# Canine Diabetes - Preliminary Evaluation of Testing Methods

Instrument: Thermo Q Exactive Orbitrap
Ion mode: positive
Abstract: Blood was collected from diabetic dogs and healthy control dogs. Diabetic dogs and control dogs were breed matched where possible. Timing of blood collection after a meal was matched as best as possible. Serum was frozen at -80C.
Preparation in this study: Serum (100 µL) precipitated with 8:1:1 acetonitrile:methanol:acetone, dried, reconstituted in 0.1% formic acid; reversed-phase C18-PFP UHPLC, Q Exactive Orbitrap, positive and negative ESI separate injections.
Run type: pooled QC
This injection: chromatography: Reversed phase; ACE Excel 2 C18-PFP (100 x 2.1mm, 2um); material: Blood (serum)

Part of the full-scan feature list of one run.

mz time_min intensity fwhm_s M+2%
177.072 9.10 2.9e6 2 -
215.127 9.10 7.1e6 2 1
233.138 9.10 3.4e6 2 1
255.120 9.10 2.8e6 2 2
223.093 9.12 7.5e6 2 1
201.112 9.12 1.7e7 2 1
161.059 9.12 4.3e6 2 -
218.138 9.12 3.4e6 2 1
183.101 9.12 2.2e6 2 -
81.520 9.15 8.4e6 11 -
111.039 9.18 1.0e7 10 -
156.559 9.18 4.4e6 2 -
233.138 9.18 8.1e7 2 1
215.127 9.18 5.4e7 2 1
255.120 9.18 4.8e7 2 1
177.073 9.18 2.1e7 2 -
83.060 9.18 1.9e7 6 -
250.164 9.18 9.1e6 2 2
252.111 9.18 8.4e6 2 -
129.054 9.18 6.8e6 2 -
147.065 9.18 4.5e6 2 -
165.565 9.18 4.5e6 2 -
111.044 9.18 3.2e6 2 -
230.098 9.20 5.1e6 1 -
157.122 9.21 3.2e6 2 -
216.159 9.21 3.2e6 2 -
208.587 9.21 2.2e6 3 -
238.141 9.21 3.5e6 2 -
415.163 9.22 5.1e6 3 4
140.068 9.22 4.1e6 4 -
171.101 9.22 8.8e7 2 1
189.112 9.22 6.4e7 2 1
603.268 9.22 6.6e6 2 8
421.180 9.22 5.2e6 2 4
233.075 9.22 4.2e6 2 -
153.091 9.22 2.3e6 2 -
125.096 9.22 1.4e7 2 -
143.106 9.22 3.7e6 2 -
208.085 9.23 1.1e7 3 -
228.598 9.23 5.7e6 3 -
175.573 9.24 6.3e6 4 -
206.081 9.24 2.2e6 2 -
155.059 9.24 2.3e7 4 -
157.122 9.26 8.0e6 2 -
139.112 9.26 3.7e6 2 -
173.117 9.28 3.7e6 2 -
147.062 9.28 3.5e6 2 -
109.101 9.29 2.5e6 2 -
253.119 9.29 2.2e6 2 -
167.012 9.31 5.3e6 88 -
81.520 9.32 9.4e6 26 -
139.075 9.34 2.5e6 2 -
215.127 9.34 7.7e6 2 1
237.109 9.34 3.0e6 2 1
213.109 9.35 3.6e6 4 -
191.127 9.35 3.5e6 3 1
98.512 9.36 3.5e6 88 -
90.526 9.38 1.5e7 88 -
155.106 9.41 2.6e6 2 -
147.062 9.41 2.5e6 2 3
157.122 9.54 1.9e7 2 -
139.111 9.54 8.4e6 2 -
159.578 9.54 3.0e6 2 -
99.531 9.65 3.1e6 136 -
286.200 9.66 8.8e6 2 2
247.153 9.67 9.8e7 3 2
269.135 9.67 4.8e7 3 2
83.060 9.67 2.1e7 4 -
184.080 9.67 2.0e7 4 -
264.180 9.67 1.4e7 2 2
266.127 9.67 7.5e6 3 -
143.070 9.67 5.2e6 2 -
163.567 9.68 4.9e6 4 -
172.572 9.68 4.5e6 3 -
229.143 9.69 6.6e7 3 -
81.520 9.70 6.4e6 1 -
81.520 9.73 8.2e6 7 -
229.143 9.77 4.3e7 2 1
247.153 9.77 2.9e7 2 2
269.135 9.77 2.5e7 2 2
184.080 9.77 1.3e7 2 -
163.567 9.77 3.7e6 2 -
172.572 9.77 2.7e6 2 -
266.127 9.77 2.7e6 2 -
171.101 9.77 2.6e6 2 -
215.127 9.81 2.3e7 2 1
197.117 9.81 4.4e6 2 1
232.154 9.81 3.2e6 2 2
237.109 9.82 1.0e7 2 1
168.067 9.82 5.0e6 2 -
162.067 9.85 1.1e7 2 -
182.580 9.85 2.8e6 2 -
203.127 9.85 8.0e6 2 1
185.117 9.85 7.4e6 2 1
249.109 9.85 2.4e6 2 -
176.070 9.86 7.6e6 2 1
295.151 9.87 3.5e6 2 2
145.562 9.96 3.8e6 2 2
152.107 9.96 2.4e6 2 -
174.041 10.00 2.3e6 3 -
83.060 10.00 1.8e7 3 -
165.054 10.00 9.4e6 2 1
136.075 10.00 7.2e6 2 -
182.081 10.01 1.3e8 2 1
173.539 10.01 1.5e7 3 2
226.070 10.01 1.5e7 2 1
180.065 10.01 4.6e6 2 -
153.026 10.01 3.4e6 3 -
245.044 10.01 2.4e6 2 -
155.106 10.02 2.5e6 2 -
102.034 10.12 6.4e7 88 -
102.535 10.12 5.5e6 88 -
261.169 10.19 2.2e7 2 2
283.151 10.19 1.1e7 2 2
243.158 10.19 8.0e6 2 1
191.088 10.19 6.6e6 2 -
293.135 10.33 2.4e6 2 1
81.520 10.36 9.0e6 54 -
288.216 10.39 3.3e6 2 2
217.143 10.44 1.2e7 2 1
169.075 10.44 1.0e7 2 -
199.132 10.44 8.6e6 2 1
189.588 10.44 2.9e6 2 -
310.200 10.45 2.3e6 2 -
229.143 10.47 8.8e6 2 2
251.125 10.47 3.2e6 3 1
244.190 10.55 4.1e6 2 1
190.086 10.55 3.6e6 2 -
162.067 10.62 3.6e6 2 -
203.127 10.63 6.1e6 2 1
111.039 10.71 1.1e7 5 -
275.184 10.72 1.9e8 2 2
297.166 10.72 6.9e7 2 2
257.174 10.72 6.1e7 2 2
292.211 10.72 8.1e6 2 2
171.101 10.72 6.3e6 2 -
189.112 10.72 3.6e6 2 3
83.060 10.73 2.7e7 3 -
198.096 10.73 2.1e7 3 -
294.158 10.73 8.7e6 2 -
177.583 10.73 5.1e6 3 -
186.588 10.73 4.4e6 2 -
257.174 10.82 2.4e6 2 2
130.086 10.88 2.3e7 2 -
132.102 10.88 1.5e7 2 -
176.091 10.88 1.1e7 2 1
147.068 10.88 3.6e6 2 2
126.554 10.88 2.8e6 2 -
331.247 10.95 4.6e6 2 3
223.096 11.01 5.4e6 2 1
331.247 11.07 6.5e6 2 2
243.158 11.08 3.1e6 2 2
163.111 11.13 4.4e6 2 -
81.520 11.18 8.6e6 44 -
289.200 11.24 3.1e6 2 2
228.195 11.31 1.1e7 15 -
250.177 11.33 8.2e6 14 -
166.086 11.42 1.1e8 2 1
165.542 11.42 1.2e7 2 -
210.075 11.42 1.1e7 2 1
164.070 11.42 3.8e6 2 -
145.028 11.42 2.7e6 2 -
120.081 11.43 1.5e7 2 -
279.093 11.44 2.8e6 2 2
249.086 11.45 6.9e7 2 1
205.097 11.45 5.3e7 2 1
83.060 11.45 2.0e7 5 -
188.070 11.45 1.6e7 2 1
305.149 11.45 7.6e6 2 3
185.047 11.45 6.0e6 2 -
327.130 11.45 4.4e6 2 2
164.534 11.45 3.4e6 2 -
159.091 11.45 2.6e6 2 -
389.216 11.53 1.1e7 2 4
234.598 11.53 3.9e6 2 -
411.198 11.53 3.5e6 2 4
406.243 11.53 3.5e6 2 4
257.174 11.53 2.3e6 2 2
81.520 11.59 7.9e6 73 -
306.263 11.60 8.3e6 3 3
331.247 11.66 5.2e6 4 3
303.216 11.73 4.8e6 2 2
403.232 11.76 8.1e6 2 4
420.258 11.76 2.9e6 2 4
425.213 11.76 2.6e6 2 4
241.606 11.76 2.5e6 2 -
122.547 11.80 1.4e7 117 -
167.085 11.97 4.1e6 2 1
274.273 12.05 7.8e6 2 2
417.247 12.05 6.8e6 3 4
248.614 12.05 2.2e6 3 -
439.229 12.06 2.9e6 3 4
434.274 12.06 4.5e6 3 4
229.143 12.07 3.6e6 2 2
334.221 12.15 2.4e6 2 3
317.195 12.16 5.0e6 2 3
339.177 12.16 2.8e6 2 3
431.263 12.36 4.5e6 2 4
393.285 12.53 1.4e7 2 3
376.258 12.53 9.9e6 2 3
